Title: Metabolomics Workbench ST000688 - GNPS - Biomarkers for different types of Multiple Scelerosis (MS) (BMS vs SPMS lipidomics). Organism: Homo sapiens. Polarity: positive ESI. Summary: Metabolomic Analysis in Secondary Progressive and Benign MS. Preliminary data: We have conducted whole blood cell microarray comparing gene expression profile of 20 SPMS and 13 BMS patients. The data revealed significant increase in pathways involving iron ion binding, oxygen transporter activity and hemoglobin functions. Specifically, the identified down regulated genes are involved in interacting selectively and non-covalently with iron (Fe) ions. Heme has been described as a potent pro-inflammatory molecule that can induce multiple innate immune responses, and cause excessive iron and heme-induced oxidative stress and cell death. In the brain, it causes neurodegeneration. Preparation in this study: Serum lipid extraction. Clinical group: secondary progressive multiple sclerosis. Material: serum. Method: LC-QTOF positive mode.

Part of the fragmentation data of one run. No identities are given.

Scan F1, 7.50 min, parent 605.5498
605.549 100
279.114 10
335.176 10
271.204 4
223.052 3
549.249 3
297.126 3
264.267 2
587.590 2
265.271 2
343.086 2
587.507 2
215.144 2
241.061 1
243.173 1
265.253 1
603.367 1
361.099 1

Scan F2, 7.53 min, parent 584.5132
549.487 100
313.273 27
311.257 12
262.254 7
567.497 7
339.288 6
285.242 5

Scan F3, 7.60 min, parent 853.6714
853.672 100
794.599 16
670.608 11
794.515 3
184.072 2
795.630 2
736.565 1
823.617 1
824.103 1
793.537 1
850.838 1
793.507 1
836.606 1
834.590 1

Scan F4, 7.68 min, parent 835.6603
835.663 100
776.589 21
652.597 12
776.529 2
184.073 2
652.535 2

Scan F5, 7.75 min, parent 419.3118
419.311 100
149.023 32
162.947 25
410.307 17
71.086 14
410.327 9
363.175 9
180.960 8
410.808 6
85.098 4
184.077 4
262.250 4
71.101 3

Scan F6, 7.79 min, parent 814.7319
184.073 100
185.075 39
796.678 13
812.063 7
125.000 6

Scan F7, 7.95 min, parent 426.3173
426.319 100
417.314 17
162.947 15
262.253 8
417.816 6
264.268 4
180.957 4
222.019 3
240.032 3
118.921 3
184.074 2
243.136 2
307.206 1
163.952 1
263.256 1
136.930 1
265.268 1
86.097 1

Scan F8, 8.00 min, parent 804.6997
804.692 100
184.073 20
745.479 7
185.076 7
621.484 6
186.078 4
761.540 2
621.515 1
313.274 1
420.322 1
414.268 1
786.691 1
385.276 1
187.082 1
599.500 1

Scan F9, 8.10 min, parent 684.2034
684.201 100
429.089 27
341.017 16
355.069 12
221.083 4
359.027 3
281.049 3
489.054 2
400.983 2
295.102 2
207.033 2
666.644 2
266.997 1
475.000 1
225.041 1
147.064 1

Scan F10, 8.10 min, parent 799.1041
184.072 100
781.672 76
619.620 30
618.617 14
264.268 14
780.667 14
265.270 7
601.606 7
799.105 6
637.631 5

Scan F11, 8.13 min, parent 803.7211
184.073 100
185.076 32
186.077 12
785.679 5
801.102 3

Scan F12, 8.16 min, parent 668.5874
668.596 100
650.645 31
632.632 5
282.280 4
300.290 4
318.301 2
264.269 2
283.264 1
311.296 1
368.387 1

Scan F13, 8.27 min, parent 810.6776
184.073 100
751.578 91
627.586 46
751.523 25
630.616 19
627.529 18
264.268 10
750.576 7
808.006 7
626.582 6
605.547 5
648.627 5
146.981 5
632.631 5
669.614 4

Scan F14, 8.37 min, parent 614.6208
579.533 100
614.622 70
264.268 58
341.304 38
313.273 37
327.289 18
597.546 4

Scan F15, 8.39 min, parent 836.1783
836.177 100
777.597 22
834.675 17
653.603 15
695.630 9
184.072 8
806.641 6
614.623 5
632.635 4
776.591 4
615.621 4
633.634 3
778.609 3
634.641 3
807.142 3
362.278 2
777.536 2
652.602 2

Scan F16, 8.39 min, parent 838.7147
779.611 100
655.619 48
778.608 14
654.616 8
835.982 3

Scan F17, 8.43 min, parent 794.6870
794.684 100
264.267 15
614.619 6
184.072 5
632.631 3
616.637 2
252.267 1
282.278 1
602.618 1
735.526 1
444.331 1
368.386 1

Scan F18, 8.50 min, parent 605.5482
236.237 100
264.268 68
237.240 67
265.272 58
587.594 46
254.246 16
575.595 12
250.251 12
255.251 11
282.279 9
251.256 9
224.236 9
252.268 8
283.282 8
253.271 6
369.391 5
225.240 5
267.268 4

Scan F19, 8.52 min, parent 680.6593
680.660 100
663.453 71
607.388 31
551.329 22
495.268 21
59.063 15
383.319 9
264.270 8
369.349 8
381.303 6
439.206 5
662.634 5
575.504 4
512.253 4
311.290 3
663.547 2
604.599 2
339.287 2

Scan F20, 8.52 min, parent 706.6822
706.681 100
59.063 12
647.551 7
184.072 7
59.072 3
489.381 3
517.431 2
185.076 2
612.607 2
630.626 2
369.345 2
338.220 1
688.663 1
336.223 1
264.264 1
149.129 1
262.248 1
125.001 1

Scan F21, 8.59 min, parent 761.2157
761.220 100
184.073 67
185.077 12
506.109 7
281.052 5
283.047 5
432.091 4
644.630 4
429.094 4
282.052 4
505.104 4
431.083 3
504.104 3
430.089 3
701.562 2
759.129 2
342.016 2
299.058 2

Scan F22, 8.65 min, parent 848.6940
789.581 100
184.072 86
788.602 72
789.474 48
753.381 38
665.596 24
789.657 24
846.367 20
841.688 20
789.613 14
771.652 14
185.080 14
647.645 13

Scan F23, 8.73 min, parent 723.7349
723.732 100
88.112 24
370.355 21
355.188 18
618.618 17
706.502 16
369.347 15
663.452 10
636.625 7
664.457 6
607.400 5
600.599 4
636.654 3
625.522 3
624.633 3
606.624 3
264.273 3
540.473 3

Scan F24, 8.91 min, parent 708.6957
708.698 100
59.062 17
656.651 9
632.633 5
411.346 3
409.331 2
435.345 2
575.507 2
608.625 1
264.267 1
603.534 1
691.648 1
614.625 1
463.378 1
650.644 1
437.362 1
638.643 1
663.454 1

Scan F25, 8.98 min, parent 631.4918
631.492 100
293.211 15
275.200 2
629.472 1
264.269 1
265.271 1
311.221 1
265.251 1
262.253 1
599.577 1
613.603 1

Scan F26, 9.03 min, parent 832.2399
832.240 100
355.069 29
773.508 20
649.516 17
184.072 16
772.611 8
281.050 7
221.085 5
503.109 5
429.089 4
341.017 3
415.036 3
577.129 2
266.999 2
185.076 2
299.060 2
627.544 2
815.215 1

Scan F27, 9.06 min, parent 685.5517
685.553 100
468.412 19
440.380 12
467.407 10
674.642 7
317.208 6
439.379 5
412.353 2
299.198 2
496.434 2
369.356 1
183.174 1
495.443 1
667.635 1
317.229 1

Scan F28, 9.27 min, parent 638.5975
620.663 100
269.304 45
268.299 35
369.388 27
270.306 18
368.391 18
370.397 17
621.615 12
618.660 11
582.249 10
296.328 9
287.317 8
619.650 7
283.263 6
311.293 6
339.285 4
621.647 4
297.340 4

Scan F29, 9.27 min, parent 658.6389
658.646 100
640.628 95
360.351 16

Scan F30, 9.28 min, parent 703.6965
184.073 100
687.569 15
685.562 11
343.261 10
319.223 9
333.204 9
265.252 6
671.616 6
335.221 5
316.202 4
349.275 4

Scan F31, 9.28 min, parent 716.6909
716.687 100
699.595 40
703.681 22
184.073 21
59.061 17
699.686 10
699.399 10
357.975 7
59.069 7
656.511 6
627.258 6

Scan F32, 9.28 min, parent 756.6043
756.605 100
696.583 33
337.240 15
355.251 6
184.072 2
397.292 2
416.309 1
714.594 1

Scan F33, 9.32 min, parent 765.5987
765.599 100
680.622 38
580.539 6
664.648 3
683.631 2
549.480 2
102.129 2
599.498 2
705.613 2
468.409 2
519.441 1
520.435 1
624.508 1
465.389 1
550.473 1
88.114 1

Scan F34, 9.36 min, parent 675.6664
640.628 100
360.352 17
675.667 11

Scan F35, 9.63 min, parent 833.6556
833.661 100
184.073 6
774.575 4
774.523 3
573.487 3
493.424 3
650.585 2
650.511 2
517.431 2
575.504 2
495.443 2
519.449 1
185.079 1
604.544 1
830.988 1
547.471 1
491.412 1
774.501 1

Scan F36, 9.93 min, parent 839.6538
839.651 100
827.713 7
599.504 6
563.502 3
611.595 2
809.703 2
781.554 2
821.696 2
561.501 2
762.506 2
774.543 2
559.557 2
184.074 2
597.487 2
264.269 1
549.493 1
585.577 1
573.487 1

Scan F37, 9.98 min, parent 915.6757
604.538 100
603.534 52
915.683 43
898.756 27
602.522 7
616.500 6
88.113 6
601.518 4
615.497 4

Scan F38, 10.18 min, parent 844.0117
577.521 100
571.469 74
545.446 73
573.489 64
547.474 57
184.073 55
264.269 53
575.499 50
523.474 40
840.704 39
599.511 36
265.275 30
586.595 25
571.631 20
521.451 19
236.238 19
250.254 16
237.243 16

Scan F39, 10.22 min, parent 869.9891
853.724 100
575.504 94
597.486 92
549.484 91
573.489 85
599.501 77
588.597 71
589.599 69
603.534 67
571.468 57
265.270 55
551.502 40
264.266 38
587.593 35
577.516 33
851.755 30
263.256 29
287.238 28

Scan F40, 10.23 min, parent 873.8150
576.504 100
600.505 99
856.745 77
575.501 74
574.490 65
599.502 64
578.521 58
573.487 41
602.520 40
577.516 38
601.517 21
838.735 14
261.221 9
263.237 7
870.958 6
313.273 5
262.224 4
339.289 4

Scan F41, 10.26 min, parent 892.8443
892.843 100
612.606 21
262.252 13
264.268 7
577.516 5
881.758 3
88.112 2
612.503 2
874.857 1
599.500 1
636.624 1
392.389 1
624.503 1
610.590 1
614.622 1
575.503 1
603.533 1
610.489 1

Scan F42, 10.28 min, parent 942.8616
601.517 100
88.113 86
575.502 11
631.561 10
599.502 10
88.077 8
626.519 7
627.527 7
603.532 7

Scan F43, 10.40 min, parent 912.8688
609.865 100
608.858 83
610.871 82
894.863 65
912.865 62
611.876 56
880.744 52
591.532 39
612.884 34
613.516 31
895.772 30
615.532 25
589.517 16
613.888 16
603.531 15
625.517 15
599.501 14
601.519 11

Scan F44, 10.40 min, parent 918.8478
614.894 100
613.890 89
614.622 8
612.884 7
615.896 7
264.267 7

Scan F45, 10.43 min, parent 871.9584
868.742 100
575.502 59
599.504 42
589.517 42
601.524 33
577.524 25
573.487 24
853.761 23
591.536 21
574.487 18
264.267 16
551.499 16
598.493 15
855.726 13
527.481 11
265.271 11
576.512 11
615.614 10

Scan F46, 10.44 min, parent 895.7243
615.625 100
264.268 89
879.740 50
614.622 44
265.271 38
613.609 29
262.252 20
895.719 17
612.605 14
263.255 8
392.389 6
591.536 5
577.516 5
623.498 5
601.521 5
393.392 4

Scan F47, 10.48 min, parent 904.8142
904.816 100
605.536 14
894.762 14
604.531 14
603.527 11
606.544 7
887.791 6
607.551 5
602.522 5
601.513 2
630.551 2
580.529 2
579.522 2
578.522 2
581.532 1
629.544 1
623.500 1
901.872 1

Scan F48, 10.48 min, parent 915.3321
915.336 100
905.758 56
611.879 45
610.873 39
616.537 28
612.884 24
618.554 21
602.521 20
615.535 18
601.518 17
617.549 12
897.884 11
898.792 11
635.654 10
613.891 10
633.637 9
632.632 7
634.648 6

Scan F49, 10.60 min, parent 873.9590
575.502 100
601.515 72
577.516 67
576.503 43
600.503 33
856.757 26
599.501 20
617.632 20
264.266 18
574.492 18
265.272 17
603.531 16
573.484 14
602.516 14
856.846 13
616.630 12
591.532 11
857.757 10

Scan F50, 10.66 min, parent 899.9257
601.517 100
602.522 85
600.504 72
599.503 54
603.533 50
882.759 39
578.519 29
577.518 22
616.633 22
626.526 20
617.547 19
604.537 18
264.266 18
265.272 15
864.740 14
885.792 14
615.629 11
579.533 10

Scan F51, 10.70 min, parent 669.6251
371.358 100
370.354 66
372.361 46
669.627 45
369.350 22
287.263 4
135.116 3

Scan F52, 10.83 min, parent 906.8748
607.557 100
605.544 85
606.553 82
604.538 57
577.518 19
603.534 18
633.578 18
609.571 7
608.569 6
889.812 6
632.569 5
578.521 4
579.525 4

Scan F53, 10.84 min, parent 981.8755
981.865 100
964.838 7
660.595 7
659.598 4
682.583 3
680.564 3
626.521 2
684.602 2
634.586 2
947.794 2
579.533 2
552.533 1
625.516 1
652.534 1
681.581 1
606.556 1
553.539 1
623.500 1

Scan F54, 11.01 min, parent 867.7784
867.788 100
580.537 37
579.533 18

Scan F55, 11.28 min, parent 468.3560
468.356 100
425.337 18
202.060 18
188.043 5
189.051 3
257.113 3
159.041 2
397.267 2
191.102 1
190.061 1
317.281 1
257.130 1
165.090 1
451.363 1
189.065 1
184.073 1
411.323 1
283.172 1

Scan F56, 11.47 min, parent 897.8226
897.824 100
575.518 3
600.501 2
880.743 2
861.800 1

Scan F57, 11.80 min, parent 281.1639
151.028 100
150.026 85
149.022 59
207.091 13
281.164 11
206.088 5
121.028 4
123.033 4
122.031 4
